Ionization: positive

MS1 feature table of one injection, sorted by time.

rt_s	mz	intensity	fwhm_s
917	265.251	1.0e1	5
917	589.236	9.1e0	6
917	355.077	5.1e1	2
917	521.147	4.8e1	5
917	538.164	3.3e1	4
917	581.591	1.6e1	5
917	570.489	1.4e1	5
918	245.883	4.3e1	12
918	165.992	2.8e1	3
918	505.129	1.8e1	6
918	506.476	1.2e1	3
918	111.966	8.8e0	5
918	165.995	2.8e1	4
918	465.272	2.2e1	6
918	156.990	1.8e1	5
918	593.072	1.7e1	3
918	532.489	1.3e1	4
918	102.131	1.3e1	6
919	548.526	3.1e1	13
919	575.112	2.3e1	4
919	223.068	3.3e1	4
919	557.168	2.7e1	4
919	568.586	2.2e1	4
919	338.340	2.2e1	5
919	640.667	8.8e0	5
919	136.024	7.4e0	4
920	524.512	3.7e1	7
920	595.606	1.5e1	5
920	660.648	1.3e1	3
920	541.202	2.7e1	5
920	624.632	1.8e1	4
920	102.508	1.5e1	8
921	145.960	4.2e1	3
921	616.575	1.8e1	11
921	113.520	1.4e1	3
922	453.797	2.4e1	6
922	551.513	1.1e1	5
922	112.971	1.0e1	5
922	100.961	1.9e1	7
922	664.663	1.8e1	6
922	618.596	1.8e1	7
923	165.992	3.5e1	9
923	142.992	3.4e1	7
923	101.010	3.1e1	18
923	636.650	2.6e1	6
923	501.390	1.5e1	6
923	113.967	1.3e1	10
923	480.458	1.2e1	5
923	182.196	1.1e1	6
923	518.472	1.1e1	4
923	512.513	2.1e1	7
923	117.962	1.9e1	7
924	646.634	2.3e1	7
924	496.494	2.1e1	4
924	436.376	1.6e1	5
924	286.912	2.3e1	9
924	482.471	1.8e1	7
924	506.483	1.1e1	3
924	514.528	1.0e1	5
925	657.619	1.3e1	7
925	550.545	3.2e1	10
925	580.584	2.6e1	11
925	648.654	2.4e1	8
925	605.591	1.9e1	4
925	570.475	1.4e1	5
925	555.591	1.1e1	4
925	515.395	9.1e0	4
926	536.516	2.9e1	9
926	650.648	2.4e1	11
926	676.662	1.3e1	4
926	521.491	1.2e1	4
926	112.965	1.1e1	4
926	671.630	1.1e1	4
926	665.679	1.0e1	6
926	670.643	1.0e1	5
926	610.636	2.5e1	5
926	158.969	1.8e1	2
926	105.956	9.1e0	7
926	637.309	9.1e0	5
927	562.527	3.3e1	5
927	608.619	2.7e1	6
927	632.602	2.6e1	6
927	256.925	2.1e1	4
927	715.201	1.6e1	9
927	302.894	1.6e1	3
927	635.617	1.5e1	6
927	182.188	1.3e1	4
927	561.519	1.2e1	4
927	675.640	1.1e1	4
927	108.520	5.1e0	4
927	564.549	3.9e1	11
927	509.501	2.0e1	4
927	113.517	1.7e1	8
927	114.014	1.5e1	4
927	688.685	1.1e1	7
928	142.993	2.9e1	18
928	646.622	2.2e1	4
928	136.020	1.1e1	8
928	656.629	1.1e1	5
928	172.988	9.1e0	4
928	534.511	2.9e1	21
928	546.503	1.7e1	4
928	621.611	1.6e1	6
928	113.964	1.1e1	8
928	356.296	6.1e0	5
929	594.596	2.5e1	6
929	622.625	2.2e1	2
929	604.591	2.2e1	5
929	593.593	1.6e1	5
929	633.615	1.4e1	7
929	111.282	1.0e1	5
929	102.093	1.0e1	5
929	154.966	9.1e0	5
929	591.552	2.0e1	4
929	167.992	1.8e1	8
929	103.958	1.8e1	10
929	286.903	1.8e1	3
929	726.664	1.0e1	3
930	470.474	1.3e1	4
930	224.989	1.1e1	6
931	552.553	4.1e1	9
931	620.608	3.2e1	3
931	564.561	3.8e1	5
931	101.508	3.2e1	14
931	616.594	1.7e1	5
931	706.691	1.5e1	4
931	659.632	1.0e1	4
931	654.688	1.0e1	4
932	560.525	2.3e1	5
932	114.018	2.2e1	9
932	575.542	1.2e1	5
932	147.952	1.1e1	3
932	145.955	3.7e1	8
932	115.966	3.2e1	6
933	553.538	2.3e1	4
933	498.499	1.3e1	4
933	708.711	1.0e1	4
933	478.440	9.1e0	3
933	125.974	7.1e0	4
933	538.541	3.8e1	7
933	186.988	3.2e1	6
933	540.550	2.9e1	4
933	522.496	2.4e1	5
933	596.615	2.3e1	5
933	638.654	2.0e1	4
933	506.474	1.5e1	4
933	525.525	1.3e1	3
933	443.330	1.0e1	2
934	554.570	2.8e1	4
934	137.966	1.1e1	7
934	583.593	1.0e1	5
934	606.590	3.4e1	6
934	313.274	3.0e1	5
934	630.601	2.6e1	14
934	616.575	2.0e1	6
934	603.570	1.8e1	3
934	302.901	1.2e1	6
934	465.269	9.1e0	5
935	622.629	3.3e1	7
935	674.683	1.4e1	3
935	495.468	7.3e0	6
935	384.349	4.6e1	4
935	609.612	2.2e1	4
935	518.479	1.8e1	4
935	555.572	1.8e1	5
935	494.811	1.7e1	5
935	124.966	1.1e1	8
935	109.521	1.0e1	4
935	105.960	9.1e0	6
936	593.602	2.2e1	6
936	114.017	1.9e1	14
936	688.674	1.7e1	12
936	541.549	1.7e1	4
936	499.517	6.1e0	4
936	550.538	4.7e1	4
936	637.640	1.6e1	7
936	645.616	1.2e1	5
937	574.533	3.8e1	9
937	186.983	3.6e1	6
937	618.596	3.1e1	10
937	512.522	2.1e1	7
937	607.611	2.1e1	9
937	537.514	1.7e1	4
937	101.965	1.3e1	8
937	716.208	1.0e1	4
937	610.619	3.0e1	5
937	604.577	2.8e1	13
937	523.497	1.6e1	4
938	592.581	4.5e1	14
938	608.609	3.6e1	10
938	548.523	3.0e1	11
938	146.978	2.9e1	4
938	588.560	2.3e1	3
938	643.589	1.5e1	6
938	663.665	1.2e1	4
938	468.464	1.0e1	5
938	594.600	3.7e1	5
938	648.637	3.0e1	4
938	632.606	2.5e1	4
938	605.594	2.2e1	5
938	508.486	2.2e1	3
938	156.993	1.4e1	14
938	486.511	6.6e0	3
939	538.533	4.6e1	5
939	138.981	2.8e1	5
939	589.557	1.9e1	4
939	621.631	1.3e1	6
939	102.092	9.0e0	12
939	562.533	3.2e1	7
939	660.632	2.9e1	7
939	579.562	2.1e1	3
939	558.506	1.7e1	4
939	617.598	1.6e1	4
940	165.998	2.2e1	4
940	581.588	2.1e1	6
940	223.995	4.2e1	7
940	566.560	4.1e1	7
940	554.577	3.2e1	4
940	536.524	3.0e1	6
940	103.962	1.6e1	3
940	167.991	1.0e1	4
940	337.285	7.1e0	4
941	636.639	2.9e1	8
941	551.541	2.6e1	6
941	540.548	3.5e1	7
941	624.638	2.7e1	6
941	407.334	2.4e1	5
941	734.765	5.1e0	6
942	576.558	3.6e1	13
942	574.552	2.2e1	5
942	568.589	3.0e1	7
942	648.640	2.9e1	6
942	103.956	2.3e1	2
942	658.641	2.0e1	13
943	592.586	4.4e1	7
943	536.528	3.3e1	4
943	510.506	2.8e1	10
943	690.688	2.0e1	3
943	661.657	1.5e1	4
943	619.599	1.3e1	5
943	670.656	1.3e1	6
943	256.918	1.2e1	5
943	521.489	1.1e1	4
943	640.574	9.1e0	3
943	763.462	5.1e1	6
943	620.620	3.5e1	3
943	524.522	3.4e1	8
943	596.618	3.0e1	5
943	764.450	2.6e1	3
943	525.521	2.0e1	7
943	273.264	9.1e0	5
943	744.753	8.1e0	5
943	124.085	7.1e0	5
944	562.540	3.8e1	8
944	115.968	2.2e1	5
944	165.991	2.0e1	6
944	655.604	9.1e0	7
944	841.522	5.2e1	4
944	526.534	2.2e1	5
944	678.686	2.1e1	4
944	102.134	1.9e1	5
944	647.627	1.8e1	6
944	673.650	1.2e1	5
944	728.701	9.1e0	4
945	676.670	2.8e1	5
945	607.605	2.0e1	6
945	100.956	1.1e1	3
945	639.173	8.1e0	6
945	593.582	2.7e1	14
945	384.346	2.7e1	3
945	660.658	2.3e1	12
945	546.513	2.1e1	6
945	928.277	1.1e1	4
946	554.572	3.9e1	5
946	496.492	2.4e1	4
946	692.688	1.9e1	5
946	182.195	1.5e1	4
946	110.021	1.4e1	7
946	704.693	1.2e1	4
946	113.964	8.1e0	5
946	182.967	4.8e1	2
946	223.991	3.2e1	15
946	630.594	2.5e1	6
946	607.429	2.3e1	5
946	649.641	1.8e1	5
946	629.585	1.7e1	6
946	507.468	1.4e1	3
946	627.557	9.8e0	9
947	538.542	4.6e1	6
947	354.196	3.8e1	5
947	610.635	3.4e1	2
947	146.981	3.2e1	6
947	356.202	2.3e1	4
947	138.978	2.0e1	4
947	511.507	1.1e1	4
947	696.636	1.0e1	4
947	550.529	3.5e1	4
947	512.512	2.7e1	3
947	565.560	2.2e1	10
947	612.549	8.1e0	5
948	552.555	4.9e1	18
948	538.531	3.6e1	4
948	591.563	2.2e1	4
948	628.577	1.8e1	6
948	686.677	1.4e1	7
948	100.967	9.1e0	5
948	608.616	3.4e1	8
948	628.592	2.6e1	5
948	621.601	2.6e1	4
948	101.508	2.4e1	9
948	702.689	1.3e1	5
949	580.587	4.2e1	13
949	652.663	2.0e1	4
949	521.479	1.3e1	4
949	698.664	8.1e0	7
949	562.529	3.1e1	9
949	690.691	2.1e1	7
949	523.508	1.8e1	8
949	157.084	1.4e1	5
949	100.958	8.1e0	4
950	634.630	3.6e1	9
950	604.589	3.6e1	18
950	142.994	2.1e1	11
950	492.454	7.1e0	6
950	596.607	2.7e1	5
950	672.629	1.9e1	4
950	661.634	1.8e1	3
951	526.526	2.8e1	4
951	136.023	1.5e1	16
951	588.555	3.3e1	7
951	546.515	1.8e1	6
951	453.802	1.3e1	6
952	102.129	2.7e1	21
952	561.515	1.5e1	5
952	110.019	1.3e1	5
952	407.343	1.2e1	3
952	578.567	4.7e1	3
952	608.607	4.5e1	4
952	101.012	1.6e1	7
952	526.429	1.1e1	4
952	728.733	8.1e0	5
952	691.708	8.1e0	4
953	552.563	4.6e1	4
953	182.968	4.6e1	6
953	553.553	2.7e1	2
953	665.673	1.3e1	5
953	380.213	4.7e1	4
953	554.563	3.3e1	3
953	644.617	3.0e1	9
953	635.622	2.0e1	2
953	706.692	1.6e1	4
953	532.497	1.4e1	4
954	606.596	3.8e1	7
954	526.537	2.7e1	4
954	339.355	2.1e1	5
954	570.450	1.3e1	4
954	562.537	3.5e1	4
954	607.597	2.7e1	10
954	524.527	2.6e1	3
954	595.597	2.4e1	6
954	666.696	1.8e1	4
954	649.626	1.6e1	6
954	244.888	1.5e1	5
955	550.537	3.8e1	17
955	618.603	3.6e1	10
955	572.510	2.0e1	5
955	646.634	3.2e1	5
955	384.346	1.6e1	5
956	182.965	3.9e1	14
956	512.520	2.6e1	4
956	115.963	1.3e1	4
956	553.570	1.7e1	4
956	558.498	1.1e1	2
956	504.474	8.1e0	4
957	596.622	3.1e1	7
957	563.532	2.6e1	4
957	583.588	1.9e1	3
957	509.483	1.7e1	3
957	484.492	1.4e1	6
957	397.290	8.5e0	3
957	717.712	8.1e0	5
957	602.559	2.8e1	7
957	522.511	2.7e1	5
957	284.916	2.4e1	4
957	518.481	1.5e1	4
957	506.484	1.3e1	6
958	506.470	1.9e1	5
958	541.539	1.5e1	8
958	704.703	1.5e1	9
958	657.607	1.4e1	2
958	102.092	1.3e1	6
958	582.602	2.9e1	5
958	630.596	2.8e1	8
958	559.486	1.3e1	3
959	568.579	4.4e1	16
959	548.529	2.7e1	5
959	666.685	2.6e1	5
959	678.682	2.5e1	5
959	101.509	1.5e1	6
959	714.659	1.1e1	5
